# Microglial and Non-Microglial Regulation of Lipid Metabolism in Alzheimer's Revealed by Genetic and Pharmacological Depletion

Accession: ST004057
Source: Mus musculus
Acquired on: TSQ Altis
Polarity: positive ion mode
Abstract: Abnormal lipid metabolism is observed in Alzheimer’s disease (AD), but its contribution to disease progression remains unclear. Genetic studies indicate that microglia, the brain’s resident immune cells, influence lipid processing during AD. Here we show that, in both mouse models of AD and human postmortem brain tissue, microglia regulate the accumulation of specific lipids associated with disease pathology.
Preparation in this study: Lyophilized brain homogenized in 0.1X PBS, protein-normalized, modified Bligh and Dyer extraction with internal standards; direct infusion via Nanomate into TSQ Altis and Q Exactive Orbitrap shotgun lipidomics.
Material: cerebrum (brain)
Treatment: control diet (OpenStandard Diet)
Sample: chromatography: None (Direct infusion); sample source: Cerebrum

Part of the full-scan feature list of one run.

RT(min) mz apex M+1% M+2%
0.95 927.0 1.5e5 - -
0.95 643.9 1.5e5 - -
0.95 702.2 1.3e5 - -
0.97 660.5 1.5e5 - -
0.97 659.1 1.5e5 - -
0.97 665.6 1.5e5 - -
0.97 561.8 1.2e5 - -
0.97 591.4 1.1e5 - -
0.99 642.3 1.6e5 - -
0.99 866.2 1.6e5 - -
0.99 657.3 1.4e5 - -
1.00 921.6 1.5e5 - -
1.00 616.7 1.5e5 - -
1.00 979.8 1.5e5 - -
1.00 607.7 1.4e5 - -
5.02 923.3 1.5e5 - -
5.02 663.5 1.5e5 - -
5.02 658.5 1.2e5 - -
5.04 604.4 1.5e5 - -
5.04 625.0 1.4e5 - -
5.04 877.3 1.4e5 - -
5.04 602.6 1.4e5 - -
5.04 706.1 1.3e5 - -
5.05 989.6 1.4e5 - -
5.05 603.2 1.3e5 - -
5.05 644.5 1.3e5 - -
5.05 617.1 1.1e5 - -
5.08 956.4 1.5e5 - -
5.09 612.0 1.5e5 - -
5.09 974.9 1.3e5 - -
5.10 872.8 1.5e5 - -
5.10 654.1 1.5e5 - -
5.10 638.6 1.5e5 - -
5.10 646.7 1.4e5 - -
5.10 656.0 1.4e5 - -
5.10 999.0 1.2e5 - -
5.12 950.5 1.5e5 - -
5.12 640.2 1.3e5 - -
5.12 608.1 1.1e5 - -
5.13 988.9 1.5e5 - -
5.13 991.2 1.3e5 - -
5.13 635.1 1.3e5 - -
5.13 972.1 1.2e5 - -
5.14 978.4 1.5e5 - -
5.14 712.9 1.5e5 - -
5.14 717.0 1.5e5 - -
5.14 993.7 1.5e5 - -
5.14 918.5 1.5e5 - -
5.14 901.2 1.4e5 - -
5.14 622.0 1.3e5 - -
5.14 729.1 1.3e5 - -
5.16 714.0 1.5e5 - -
5.17 665.1 1.4e5 - -
5.18 991.9 1.6e5 - -
5.18 908.2 1.5e5 - -
5.18 996.7 1.5e5 - -
5.18 660.8 1.5e5 - -
5.20 938.1 1.5e5 - -
5.21 981.0 1.6e5 - -
5.22 690.8 1.6e5 - -
5.22 932.1 1.5e5 - -
5.22 667.0 1.5e5 - -
5.22 662.7 1.4e5 - -
5.22 604.9 1.3e5 - -
5.24 968.3 1.5e5 - -
5.24 714.9 1.2e5 - -
5.25 644.1 1.4e5 - -
5.25 636.4 1.3e5 - -
5.25 605.7 1.2e5 - -
5.25 614.4 1.1e5 - -
5.26 966.2 1.4e5 - -
5.26 649.6 1.2e5 - -
5.28 985.8 1.5e5 - -
5.28 638.3 1.3e5 - -
5.28 658.5 1.3e5 - -
5.28 618.4 1.2e5 - -
5.29 935.0 1.5e5 - -
5.29 854.0 1.3e5 - -
5.30 663.0 1.5e5 - -
5.30 997.7 1.5e5 - -
5.30 625.8 1.4e5 - -
5.30 663.9 1.4e5 - -
5.30 664.7 1.4e5 - -
5.30 954.0 1.3e5 - -
5.32 643.6 1.4e5 - -
5.32 987.5 1.4e5 - -
5.33 950.9 1.5e5 - -
5.33 703.4 1.5e5 - -
5.33 678.1 1.4e5 - -
5.34 975.1 1.5e5 - -
5.34 705.7 1.5e5 - -
5.34 634.8 1.4e5 - -
5.34 608.9 1.3e5 - -
5.36 658.5 1.3e5 - -
5.36 967.0 1.1e5 - -
5.37 638.9 1.6e5 - -
5.37 655.5 1.6e5 - -
5.37 960.3 1.5e5 - -
5.37 622.1 1.5e5 - -
5.37 958.2 1.4e5 - -
5.37 904.3 1.4e5 - -
5.37 604.2 1.2e5 - -
5.38 925.6 1.5e5 - -
5.38 667.1 1.4e5 - -
5.38 614.6 1.4e5 - -
5.40 993.9 1.5e5 - -
5.40 621.0 1.5e5 - -
5.40 663.6 1.4e5 - -
5.40 602.4 1.4e5 - -
5.41 647.9 1.5e5 - -
5.41 636.0 1.5e5 - -
5.41 660.3 1.2e5 - -
5.41 861.1 1.1e5 - -
5.42 665.9 1.3e5 - -
5.44 992.2 1.5e5 - -
5.44 963.2 1.4e5 - -
5.44 949.4 1.4e5 - -
5.44 642.5 1.3e5 - -
5.44 672.1 1.3e5 - -
5.44 608.2 1.1e5 - -
5.44 620.5 1.1e5 - -
5.44 616.2 1.1e5 - -
5.45 656.7 1.6e5 - -
5.45 944.4 1.5e5 - -
5.45 640.2 1.4e5 - -
5.45 986.1 1.3e5 - -
5.45 619.4 1.3e5 - -
5.45 611.0 1.2e5 - -
5.46 940.7 1.6e5 - -
5.46 613.6 1.5e5 - -
5.46 918.6 1.5e5 - -
5.46 907.4 1.4e5 - -
5.48 953.8 1.5e5 - -
5.48 927.6 1.4e5 - -
5.48 967.9 1.4e5 - -
5.48 670.8 1.4e5 - -
5.48 619.8 1.4e5 - -
5.49 885.9 1.6e5 - -
5.49 965.6 1.4e5 - -
5.50 973.2 1.5e5 - -
5.50 650.1 1.4e5 - -
5.52 908.1 1.5e5 - -
5.53 634.3 1.5e5 - -
5.53 620.1 1.3e5 - -
5.54 658.9 1.2e5 - -
5.54 606.4 1.1e5 - -
5.56 946.3 1.6e5 - -
5.56 646.0 1.5e5 - -
5.56 618.4 1.4e5 - -
5.56 859.2 1.3e5 - -
5.56 857.0 1.2e5 - -
5.56 606.8 1.1e5 - -
5.57 933.5 1.6e5 - -
5.57 671.8 1.5e5 - -
5.57 949.8 1.5e5 - -
5.57 655.8 1.4e5 - -
5.57 647.9 1.4e5 - -
5.57 666.7 1.3e5 - -
5.57 643.9 1.3e5 - -
5.58 891.2 1.5e5 - -
5.58 611.5 1.5e5 - -
5.58 956.0 1.4e5 - -
5.58 633.9 1.4e5 - -
5.58 628.2 1.4e5 - -
5.58 937.7 1.4e5 - -
5.58 607.3 1.3e5 - -
5.58 659.9 1.2e5 - -
5.58 666.1 1.1e5 - -
5.60 661.1 1.4e5 - -
5.60 958.1 1.4e5 - -
5.61 989.0 1.4e5 - -
5.61 605.2 1.4e5 - -
5.64 664.4 1.4e5 - -
5.64 677.7 1.3e5 - -
5.64 649.5 1.2e5 - -
5.64 918.0 1.2e5 - -
5.65 613.0 1.6e5 - -
5.65 926.0 1.5e5 - -
5.65 616.6 1.4e5 - -
5.65 662.4 1.4e5 - -
5.65 678.5 1.4e5 - -
5.65 721.8 1.4e5 - -
5.65 609.7 1.2e5 - -
5.65 665.8 1.2e5 - -
5.66 605.8 1.5e5 - -
5.66 621.9 1.3e5 - -
5.66 661.9 1.2e5 - -
5.68 957.3 1.6e5 - -
5.68 963.1 1.6e5 - -
5.68 985.8 1.5e5 - -
5.68 991.4 1.5e5 - -
5.69 676.9 1.4e5 - -
5.69 625.9 1.1e5 - -
5.70 919.1 1.4e5 - -
5.72 956.4 1.5e5 - -
5.72 989.8 1.5e5 - -
5.72 602.6 1.4e5 - -
5.73 603.1 1.5e5 - -
5.73 641.4 1.5e5 - -
5.74 657.2 1.5e5 - -
5.74 649.0 1.1e5 - -
5.74 664.9 1.0e5 - -
5.76 655.2 1.6e5 - -
5.76 867.3 1.5e5 - -
5.76 909.7 1.5e5 - -
5.76 969.9 1.4e5 - -
5.76 648.9 1.4e5 - -
5.76 979.9 1.3e5 - -
5.77 858.2 1.5e5 - -
5.77 641.1 1.4e5 - -
5.77 948.9 1.3e5 - -
5.77 643.5 1.2e5 - -
5.78 628.9 1.6e5 - -
5.78 614.2 1.4e5 - -
5.80 906.6 1.5e5 - -
5.80 600.9 1.4e5 - -
5.80 678.0 1.3e5 - -
5.80 660.0 1.1e5 - -
5.81 995.0 1.4e5 - -
5.81 925.5 1.3e5 - -
5.81 957.9 1.2e5 - -
5.84 931.8 1.4e5 - -
5.85 659.4 1.5e5 - -
5.85 924.3 1.5e5 - -
5.85 656.0 1.1e5 - -
5.85 612.2 1.1e5 - -
5.85 610.2 1.0e5 - -
5.86 975.5 1.3e5 - -
5.86 638.2 1.2e5 - -
5.88 973.5 1.5e5 - -
5.88 936.6 1.5e5 - -
5.88 933.0 1.5e5 - -
5.88 891.4 1.4e5 - -
5.88 974.1 1.3e5 - -
5.88 642.6 1.2e5 - -
5.88 650.7 1.1e5 - -
5.89 877.0 1.4e5 - -
5.91 640.1 1.4e5 - -
5.92 985.5 1.5e5 - -
5.92 921.4 1.5e5 - -
5.92 979.6 1.2e5 - -
5.92 654.9 1.2e5 - -
5.92 626.4 1.1e5 - -
5.93 635.9 1.4e5 - -
5.93 982.9 1.4e5 - -
5.93 959.1 1.4e5 - -
5.93 603.8 1.2e5 - -
5.93 609.8 1.2e5 - -
5.93 649.3 1.1e5 - -
5.95 927.3 1.5e5 - -
5.95 633.9 1.5e5 - -
5.95 601.9 1.4e5 - -
5.95 606.1 1.2e5 - -
5.96 954.0 1.4e5 92 -
5.97 985.7 1.6e5 - -
5.97 980.2 1.5e5 - -
5.97 940.1 1.5e5 - -
5.97 942.0 1.5e5 - -
5.97 652.9 1.3e5 - -
5.97 606.8 1.2e5 - -
5.97 860.1 1.1e5 - -
5.99 656.7 1.2e5 - -
5.99 627.4 1.2e5 - -
6.00 993.4 1.5e5 - -
6.00 607.5 1.4e5 - -
6.00 918.5 1.4e5 - -
6.00 998.2 1.4e5 - -
6.00 967.3 1.3e5 - -
6.01 869.2 1.5e5 - -
6.01 975.2 1.3e5 - -
6.01 644.9 1.2e5 - -
6.01 620.1 1.1e5 - -
6.03 646.8 1.4e5 - -
6.03 880.0 1.4e5 - -
6.03 951.9 1.4e5 - -
6.03 965.2 1.3e5 - -
6.04 927.8 1.5e5 - -
6.04 968.0 1.4e5 - -
6.04 618.4 1.4e5 - -
6.04 628.3 1.3e5 - -
6.04 656.5 1.0e5 - -
6.04 685.0 1.0e5 - -
6.05 880.9 1.5e5 - -
6.05 635.5 1.5e5 - -
6.05 617.0 1.5e5 - -
6.05 887.4 1.4e5 - -
6.05 640.5 1.1e5 - -
6.07 613.1 1.5e5 - -
6.07 959.6 1.5e5 - -
6.07 665.4 1.4e5 - -
6.07 957.4 1.4e5 - -
6.08 685.7 1.5e5 - -
6.08 920.2 1.4e5 - -
6.08 937.8 1.3e5 - -
6.08 637.9 1.3e5 - -
6.08 879.1 1.1e5 - -
6.08 644.0 9.4e4 - -
6.09 618.0 1.5e5 - -
6.09 933.7 1.4e5 - -
6.09 613.9 1.2e5 - -
6.11 925.6 1.5e5 - -
6.11 619.8 1.5e5 - -
6.11 644.6 1.5e5 - -
6.11 932.6 1.4e5 - -
6.11 958.3 1.4e5 - -
6.11 611.2 1.4e5 - -
6.12 966.8 1.6e5 - -
6.13 886.1 1.5e5 - -
6.13 662.1 1.4e5 - -
6.13 973.8 1.3e5 - -
6.15 981.3 1.4e5 - -
6.15 976.8 1.3e5 - -
6.15 656.9 1.2e5 - -
6.16 952.1 1.5e5 - -
6.16 643.4 1.4e5 - -
6.16 672.5 1.4e5 - -
6.17 999.4 1.5e5 - -
6.17 666.4 1.4e5 - -
6.17 665.0 1.2e5 - -
6.19 960.4 1.5e5 - -
6.19 600.8 1.5e5 - -
6.20 903.8 1.6e5 - -
6.20 714.1 1.5e5 - -
6.20 633.9 1.4e5 - -
6.20 981.8 1.4e5 - -
6.20 622.0 1.1e5 - -
6.21 953.6 1.5e5 - -
6.21 857.1 1.5e5 - -
6.21 965.5 1.5e5 - -
6.21 950.8 1.5e5 - -
6.21 909.0 1.5e5 - -
6.21 650.5 1.4e5 - -
6.21 995.8 1.4e5 - -
6.21 970.1 1.3e5 - -
6.21 664.0 1.2e5 - -
6.21 608.3 1.1e5 - -
6.23 976.1 1.5e5 - -
6.23 956.1 1.4e5 - -
6.23 626.6 1.3e5 - -
6.23 635.9 1.3e5 - -
6.24 604.7 1.5e5 - -
6.24 986.8 1.4e5 - -
6.25 668.5 1.5e5 - -
6.25 613.7 1.4e5 - -
6.25 640.0 1.4e5 - -
6.25 658.1 1.1e5 - -
6.25 660.4 1.1e5 - -
6.25 663.7 9.8e4 - -
6.27 986.1 1.2e5 - -
6.28 933.1 1.5e5 - -
6.28 663.3 1.4e5 - -
6.28 980.5 1.4e5 - -
6.28 620.4 1.3e5 - -
6.29 937.0 1.5e5 - -
6.29 997.0 1.5e5 - -
6.29 958.1 1.4e5 - -
6.29 642.2 1.3e5 - -
6.31 636.3 1.3e5 - -
6.31 909.4 1.2e5 - -
6.32 648.4 1.5e5 - -
6.32 955.0 1.4e5 - -
6.32 661.7 1.4e5 - -
6.33 857.9 1.2e5 - -
6.33 957.1 1.2e5 - -
6.35 911.3 1.6e5 - -
6.35 993.3 1.3e5 - -
6.35 650.3 1.0e5 - -
6.36 962.4 1.5e5 - -
6.36 976.4 1.5e5 - -
6.36 960.0 1.4e5 - -
6.36 660.8 1.4e5 - -
6.37 866.2 1.4e5 - -
6.39 932.3 1.6e5 - -
6.39 648.0 1.5e5 - -
6.39 918.3 1.5e5 - -
6.39 665.8 1.4e5 - -
6.39 977.8 1.3e5 - -
6.40 706.7 1.5e5 - -
6.40 641.2 1.5e5 - -
6.40 703.9 1.4e5 - -
6.41 975.5 1.5e5 - -
6.41 928.4 1.4e5 - -
6.41 948.6 1.4e5 - -
6.41 634.8 1.4e5 - -
6.41 663.9 1.2e5 - -
6.41 640.3 1.2e5 - -
6.43 904.9 1.6e5 - -
6.43 925.7 1.4e5 - -
6.43 604.4 1.3e5 - -
6.43 870.0 1.3e5 - -
6.44 954.3 1.4e5 94 -
6.44 966.6 1.3e5 - -
6.44 977.0 1.2e5 - -
6.44 989.3 1.2e5 - -
6.45 959.5 1.5e5 96 -
6.45 662.3 1.4e5 - -
6.45 982.0 1.4e5 - -
6.45 620.1 1.2e5 - -
6.47 947.2 1.4e5 - -
6.47 926.1 1.4e5 - -
